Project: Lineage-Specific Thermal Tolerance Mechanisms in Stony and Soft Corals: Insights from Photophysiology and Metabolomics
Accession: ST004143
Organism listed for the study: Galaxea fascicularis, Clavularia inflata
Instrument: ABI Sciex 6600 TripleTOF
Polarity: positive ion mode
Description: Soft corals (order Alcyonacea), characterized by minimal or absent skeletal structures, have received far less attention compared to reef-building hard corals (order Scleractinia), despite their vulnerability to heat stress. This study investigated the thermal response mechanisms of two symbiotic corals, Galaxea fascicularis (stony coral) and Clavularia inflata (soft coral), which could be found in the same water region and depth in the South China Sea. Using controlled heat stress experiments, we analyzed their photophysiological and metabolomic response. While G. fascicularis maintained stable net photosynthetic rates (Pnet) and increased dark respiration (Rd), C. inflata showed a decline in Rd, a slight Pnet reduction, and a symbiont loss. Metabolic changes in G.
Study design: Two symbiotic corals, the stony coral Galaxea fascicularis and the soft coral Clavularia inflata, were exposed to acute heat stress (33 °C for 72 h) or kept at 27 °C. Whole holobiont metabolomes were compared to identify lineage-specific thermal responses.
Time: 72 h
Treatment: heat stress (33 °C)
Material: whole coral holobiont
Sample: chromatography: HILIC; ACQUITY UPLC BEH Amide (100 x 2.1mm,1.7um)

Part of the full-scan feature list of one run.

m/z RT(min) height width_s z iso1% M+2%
99.055 0.27 1.9e7 11 - - -
83.061 0.47 2.2e7 9 - - -
99.056 0.47 1.7e7 7 - - -
110.071 0.47 1.5e7 8 - - -
97.076 0.47 1.3e7 9 - - -
663.455 0.50 2.4e8 3 1 47 10
607.392 0.50 3.6e7 3 1 44 -
269.226 0.51 4.1e7 4 1 22 -
267.211 0.51 2.8e7 4 1 20 -
937.569 0.51 2.6e7 3 1 62 -
545.493 0.51 2.6e7 3 - - -
659.272 0.51 2.4e7 2 - - -
587.446 0.51 2.0e7 3 - - -
428.389 0.52 1.6e8 2 1 34 -
429.373 0.52 1.5e8 2 1 32 -
446.400 0.52 1.5e8 2 1 30 -
559.378 0.52 3.2e7 3 1 38 -
503.389 0.52 3.2e7 3 1 37 -
617.383 0.52 2.0e7 2 - - -
585.429 0.52 1.9e7 5 1 45 -
569.436 0.52 1.3e7 3 - - -
567.420 0.52 1.3e7 4 1 57 -
299.201 0.54 4.1e8 3 1 22 -
563.266 0.54 1.6e8 3 1 36 -
301.216 0.54 9.1e7 3 1 25 -
512.504 0.54 8.0e7 3 - - -
499.358 0.54 7.7e7 3 1 39 -
517.368 0.54 7.6e7 3 1 40 -
501.374 0.54 6.9e7 3 1 36 -
519.307 0.54 6.3e7 3 1 34 -
357.206 0.54 6.0e7 3 1 22 -
519.384 0.54 5.1e7 3 1 39 12
281.190 0.54 4.3e7 3 - - -
540.536 0.54 4.2e7 3 - - -
515.353 0.54 4.2e7 3 1 43 -
203.180 0.54 4.0e7 4 1 17 -
253.195 0.54 4.0e7 6 1 20 -
410.233 0.54 3.0e7 3 - - -
535.379 0.54 2.9e7 3 1 39 -
497.342 0.54 2.8e7 3 1 34 -
579.261 0.54 2.8e7 2 1 34 -
358.238 0.54 2.7e7 2 - - -
280.264 0.54 2.6e7 3 - - -
893.538 0.54 2.4e7 2 - - -
892.535 0.54 2.4e7 2 - - -
227.180 0.54 2.2e7 4 - - -
255.211 0.54 2.2e7 3 - - -
121.101 0.54 2.0e7 6 - - -
339.196 0.54 2.0e7 3 - - -
271.242 0.54 1.7e7 4 - - -
359.222 0.54 1.7e7 3 - - -
219.138 0.54 1.6e7 3 - - -
568.567 0.54 1.5e7 3 - - -
243.138 0.54 1.4e7 4 - - -
403.260 0.54 1.4e7 3 - - -
575.374 0.54 1.3e7 3 - - -
533.363 0.55 4.7e7 3 1 46 -
346.274 0.55 4.6e7 3 - - -
378.166 0.55 4.5e7 2 - - -
545.255 0.55 3.4e7 3 - - -
462.395 0.55 3.4e7 2 - - -
444.384 0.55 2.2e7 3 - - -
310.238 0.55 2.1e7 2 - - -
95.086 0.55 2.1e7 9 - - -
551.373 0.55 2.0e7 2 - - -
746.594 0.55 2.0e7 3 - - -
344.259 0.55 1.9e7 3 - - -
505.292 0.55 1.8e7 3 - - -
219.174 0.55 1.7e7 9 - - -
601.426 0.55 1.4e7 3 - - -
583.414 0.56 1.9e8 3 1 40 -
565.281 0.56 1.2e8 2 1 38 -
582.406 0.56 1.0e8 5 - - -
565.405 0.56 4.6e7 3 1 54 -
613.353 0.56 3.5e7 3 1 46 -
187.148 0.56 1.3e7 9 - - -
297.185 0.57 1.7e9 3 1 21 2
315.196 0.57 6.5e8 3 1 23 2
251.180 0.57 1.5e8 3 1 19 -
279.174 0.57 1.4e8 3 1 22 -
553.332 0.57 9.5e7 3 1 40 -
271.169 0.57 8.4e7 3 1 22 -
397.199 0.57 7.0e7 4 1 26 -
269.190 0.57 6.7e7 3 1 19 -
241.122 0.57 6.4e7 3 1 15 -
169.101 0.57 5.1e7 4 1 10 -
159.117 0.57 4.9e7 5 1 13 -
155.086 0.57 4.0e7 4 - - -
375.217 0.57 3.8e7 3 - - -
145.101 0.57 3.7e7 5 1 16 -
195.117 0.57 3.6e7 4 - - -
209.133 0.57 3.5e7 4 - - -
211.148 0.57 3.5e7 4 - - -
183.117 0.57 3.4e7 5 1 18 -
229.122 0.57 3.3e7 4 1 15 -
225.164 0.57 3.3e7 6 1 18 -
157.101 0.57 3.2e7 6 - - -
413.173 0.57 3.2e7 3 1 25 -
255.138 0.57 3.2e7 3 - - -
518.493 0.57 3.2e7 2 - - -
227.107 0.57 3.1e7 3 - - -
181.101 0.57 2.8e7 4 - - -
201.091 0.57 2.7e7 3 - - -
147.117 0.57 2.7e7 5 - - -
215.107 0.57 2.6e7 4 - - -
173.133 0.57 2.6e7 9 1 13 -
189.091 0.57 2.5e7 4 - - -
185.133 0.57 2.5e7 5 - - -
203.107 0.57 2.3e7 4 - - -
201.164 0.57 2.3e7 8 1 18 -
641.420 0.57 2.2e7 5 1 51 -
223.148 0.57 2.1e7 4 - - -
197.133 0.57 2.1e7 6 1 17 -
392.243 0.57 2.0e7 3 1 23 -
175.075 0.57 2.0e7 4 - - -
109.101 0.57 1.9e7 6 - - -
191.107 0.57 1.9e7 5 - - -
261.164 0.57 1.9e7 4 - - -
165.070 0.57 1.8e7 5 - - -
199.148 0.57 1.7e7 7 - - -
131.086 0.57 1.7e7 5 - - -
133.101 0.57 1.7e7 7 - - -
167.086 0.57 1.6e7 5 - - -
223.112 0.57 1.6e7 4 - - -
117.070 0.57 1.5e7 5 - - -
231.138 0.57 1.4e7 6 - - -
187.075 0.57 1.3e7 3 - - -
107.086 0.57 1.3e7 9 - - -
533.255 0.58 8.1e8 3 1 36 8
469.307 0.58 7.1e7 3 - - -
567.261 0.58 5.8e7 3 1 41 -
419.254 0.58 3.7e7 4 1 23 -
171.117 0.58 3.1e7 7 1 16 -
406.259 0.58 2.8e7 3 1 40 -
337.178 0.58 2.8e7 4 - - -
788.495 0.58 2.2e7 3 - - -
282.279 0.58 2.2e7 3 - - -
287.201 0.58 2.0e7 5 - - -
483.323 0.58 1.8e7 3 - - -
313.180 0.58 1.6e7 7 - - -
161.133 0.58 1.4e7 7 - - -
173.096 0.58 1.3e7 5 - - -
496.306 0.59 3.3e7 3 - - -
391.336 0.59 2.7e7 5 - - -
181.122 0.59 1.6e7 6 - - -
613.425 0.59 1.5e7 3 1 40 -
675.426 0.59 1.4e7 4 - - -
425.342 0.60 1.3e8 3 1 32 -
615.405 0.60 1.1e8 3 1 42 24
581.399 0.60 7.6e7 6 - - -
119.086 0.60 6.8e7 5 - - -
599.407 0.60 4.6e7 4 1 49 -
572.504 0.60 3.8e7 2 1 40 -
443.353 0.60 3.5e7 3 1 38 -
563.389 0.60 3.1e7 5 1 55 -
597.393 0.60 2.9e7 4 - - -
598.427 0.60 2.9e7 4 - - -
598.400 0.60 2.8e7 3 - - -
285.221 0.60 2.4e7 6 - - -
555.384 0.60 2.1e7 3 - - -
91.054 0.60 2.0e7 10 - - -
283.206 0.60 1.9e7 9 1 25 -
287.237 0.60 1.9e7 4 - - -
303.232 0.60 1.8e7 5 - - -
393.321 0.60 1.4e7 2 - - -
630.416 0.60 1.3e7 2 - - -
415.212 0.61 2.3e8 3 1 25 -
451.342 0.61 1.0e8 3 - - -
549.250 0.61 7.9e7 3 1 41 -
646.375 0.61 2.4e7 3 - - -
474.358 0.61 2.1e7 3 - - -
569.326 0.61 1.6e7 5 1 45 -
432.238 0.61 1.5e7 3 - - -
579.383 0.61 1.5e7 4 - - -
135.081 0.61 1.3e7 3 - - -
551.265 0.61 1.3e7 3 - - -
387.180 0.62 2.5e8 3 - - -
457.332 0.62 1.8e8 4 1 29 -
423.311 0.62 1.3e8 3 1 27 -
439.321 0.62 9.8e7 5 1 31 -
105.070 0.62 7.6e7 3 - - -
389.320 0.62 5.3e7 2 - - -
492.369 0.62 3.5e7 3 1 31 -
359.234 0.62 3.1e7 3 - - -
629.347 0.62 2.7e7 5 1 53 -
480.406 0.62 2.4e7 3 - - -
121.065 0.62 1.9e7 4 - - -
466.389 0.62 1.7e7 2 - - -
407.331 0.62 1.5e7 3 - - -
296.222 0.62 1.4e7 3 - - -
118.065 0.62 1.4e7 9 - - -
421.310 0.62 1.4e7 5 - - -
429.337 0.62 1.4e7 3 - - -
498.416 0.63 1.6e8 3 1 32 -
478.280 0.63 1.1e8 3 1 27 -
478.389 0.63 9.4e7 3 1 33 -
470.384 0.63 8.8e7 3 1 30 -
484.400 0.63 7.0e7 3 1 31 -
514.410 0.63 3.9e7 2 - - -
452.374 0.63 2.9e7 3 - - -
